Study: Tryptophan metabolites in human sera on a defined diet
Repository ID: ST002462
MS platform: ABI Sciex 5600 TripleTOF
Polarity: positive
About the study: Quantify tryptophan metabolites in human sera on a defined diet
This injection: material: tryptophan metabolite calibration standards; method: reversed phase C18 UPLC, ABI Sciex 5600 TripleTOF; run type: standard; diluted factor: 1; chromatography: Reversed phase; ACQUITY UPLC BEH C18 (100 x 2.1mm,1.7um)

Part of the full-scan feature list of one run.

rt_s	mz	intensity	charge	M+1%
37	161.028	9.9e2	-	-
37	84.966	9.9e2	-	-
37	184.905	3.2e2	-	-
37	110.019	3.1e2	-	-
39	56.968	6.7e2	-	-
39	61.012	3.4e2	-	-
46	129.984	2.3e2	-	-
48	113.973	9.3e2	-	-
48	219.200	5.9e2	-	-
48	371.149	5.9e2	-	-
48	391.335	4.7e2	1	21
48	135.959	4.3e2	-	-
48	262.887	3.9e2	-	-
48	235.969	3.5e2	-	-
48	341.138	3.2e2	-	-
48	140.001	2.9e2	-	-
48	157.114	2.9e2	-	-
48	131.999	2.9e2	-	-
48	173.097	2.8e2	-	-
48	151.090	2.4e2	-	-
48	217.184	2.3e2	-	-
48	103.964	2.2e2	-	-
51	355.117	2.3e2	-	-
53	279.127	3.3e2	-	-
53	235.196	2.6e2	-	-
53	143.048	2.3e2	-	-
55	110.970	2.4e2	-	-
58	195.934	2.5e3	-	-
58	208.967	1.9e3	-	-
58	236.967	1.5e3	-	-
58	190.954	1.2e3	-	-
58	245.922	9.1e2	-	-
58	225.984	7.8e2	-	-
58	225.284	7.1e2	-	-
58	167.936	7.1e2	1	17
58	196.934	4.5e2	-	-
58	181.953	3.7e2	-	-
58	218.954	3.6e2	-	-
58	313.183	3.5e2	-	-
58	253.984	3.4e2	-	-
58	290.894	3.2e2	-	-
58	151.938	3.1e2	-	-
58	273.921	2.8e2	-	-
58	207.973	2.7e2	-	-
58	209.967	2.6e2	-	-
62	193.939	2.4e2	-	-
67	205.109	3.3e2	-	-
69	126.980	6.2e2	-	-
69	172.995	3.0e2	-	-
71	79.027	4.1e4	1	8
71	195.970	7.3e3	-	-
71	223.969	6.4e3	-	-
71	64.002	3.8e3	-	-
71	133.961	2.0e3	-	-
71	167.972	1.5e3	-	-
71	101.012	1.4e3	-	-
71	180.964	1.1e3	-	-
71	61.014	1.0e3	-	-
71	149.959	1.0e3	-	-
71	241.014	9.3e2	-	-
71	162.991	8.7e2	-	-
71	193.974	8.2e2	-	-
71	78.784	7.9e2	-	-
71	182.962	6.1e2	-	-
71	62.993	6.0e2	-	-
71	136.968	3.4e2	-	-
71	62.021	2.3e2	-	-
76	254.021	4.3e2	-	-
76	163.976	3.1e2	-	-
76	208.008	2.9e2	-	-
76	351.349	2.5e2	-	-
94	217.886	3.6e2	-	-
94	383.342	2.9e2	-	-
94	243.913	2.8e2	-	-
94	371.361	2.4e2	-	-
99	373.149	2.5e2	-	-
108	352.357	2.6e3	-	-
108	353.361	1.2e3	-	-
108	141.973	1.2e3	-	-
108	97.976	1.1e3	-	-
108	99.977	8.1e2	-	-
108	225.284	6.8e2	-	-
108	101.973	4.7e2	-	-
108	262.889	4.4e2	-	-
108	465.504	4.4e2	-	-
108	351.349	4.4e2	-	-
108	384.351	4.0e2	1	23
108	167.935	3.4e2	-	-
108	464.499	3.3e2	-	-
108	358.247	3.3e2	-	-
108	206.047	3.2e2	-	-
108	179.004	2.8e2	-	-
108	255.264	2.7e2	-	-
108	225.985	2.7e2	-	-
108	381.329	2.5e2	-	-
108	239.266	2.3e2	-	-
108	153.072	2.3e2	-	-
111	89.947	1.9e3	-	-
111	131.981	3.2e2	-	-
111	241.913	2.8e2	-	-
113	129.082	6.7e2	-	-
113	234.009	3.1e2	-	-
113	303.921	2.9e2	-	-
113	235.196	2.5e2	-	-
113	171.098	2.3e2	-	-
117	118.950	3.0e2	-	-
124	192.087	1.4e3	1	18
124	209.116	1.4e3	1	16
124	136.089	4.0e2	-	-
124	94.073	3.7e2	-	-
131	391.338	4.6e2	-	-
131	335.168	3.9e2	-	-
131	107.960	3.1e2	-	-
131	147.967	2.7e2	-	-
131	110.070	2.7e2	-	-
131	163.958	2.7e2	-	-
136	130.979	3.8e3	-	-
136	205.109	3.2e2	-	-
136	243.914	3.2e2	-	-
140	371.360	2.4e2	-	-
147	144.095	7.3e3	1	16
147	161.124	3.4e2	-	-
150	112.966	2.8e3	-	-
150	371.149	5.6e2	-	-
150	219.199	3.8e2	-	-
150	128.982	3.8e2	-	-
150	205.109	3.3e2	-	-
150	392.335	3.3e2	-	-
150	195.143	3.1e2	-	-
150	297.291	3.1e2	-	-
150	367.347	2.5e2	-	-
150	131.999	2.5e2	-	-
150	255.264	2.4e2	-	-
154	158.978	4.4e3	-	-
154	162.015	7.7e2	1	15
154	175.996	6.9e2	-	-
154	149.107	4.7e2	-	-
154	258.919	4.4e2	-	-
154	127.051	4.1e2	-	-
154	203.075	3.7e2	-	-
154	262.889	3.7e2	-	-
154	220.207	3.1e2	-	-
154	218.892	3.1e2	-	-
154	115.951	3.0e2	-	-
154	259.922	3.0e2	-	-
154	234.890	3.0e2	-	-
154	215.997	2.8e2	-	-
154	169.118	2.8e2	-	-
154	351.351	2.6e2	-	-
154	126.068	2.6e2	-	-
154	155.987	2.5e2	-	-
154	227.224	2.5e2	-	-
154	187.079	2.5e2	-	-
154	241.913	2.4e2	-	-
154	101.949	2.3e2	-	-
168	391.335	4.7e2	-	-
198	225.284	2.9e2	-	-
198	205.109	2.8e2	-	-
198	262.890	2.7e2	-	-
198	218.131	2.6e2	-	-
198	275.923	2.5e2	-	-
198	128.083	2.4e2	-	-
203	217.130	5.1e2	-	-
203	225.985	2.8e2	-	-
205	53.017	4.0e2	-	-
205	69.999	2.6e2	-	-
205	61.044	2.5e2	-	-
207	313.181	3.3e2	-	-
207	148.950	2.7e2	-	-
207	185.006	2.5e2	-	-
207	140.084	2.3e2	-	-
212	167.935	3.8e2	-	-
223	217.886	2.7e2	-	-
226	261.161	3.6e2	-	-
226	239.176	3.0e2	-	-
232	279.191	2.8e2	-	-
232	220.138	2.7e2	-	-
232	182.983	2.6e2	-	-
232	103.966	2.6e2	-	-
232	243.913	2.6e2	-	-
232	219.922	2.3e2	-	-
237	279.126	3.1e2	-	-
237	181.104	2.7e2	-	-
239	96.969	4.6e3	-	-
242	391.335	7.9e2	1	12
242	341.138	5.3e2	-	-
242	114.102	4.4e2	-	-
242	335.167	4.3e2	-	-
242	358.249	4.1e2	-	-
242	205.111	3.7e2	-	-
242	145.065	3.5e2	-	-
242	279.131	3.4e2	-	-
242	371.360	3.3e2	-	-
242	143.950	3.3e2	-	-
242	172.012	3.2e2	-	-
242	239.266	3.0e2	-	-
242	116.984	2.9e2	-	-
242	464.501	2.7e2	-	-
242	197.103	2.6e2	-	-
242	128.080	2.6e2	-	-
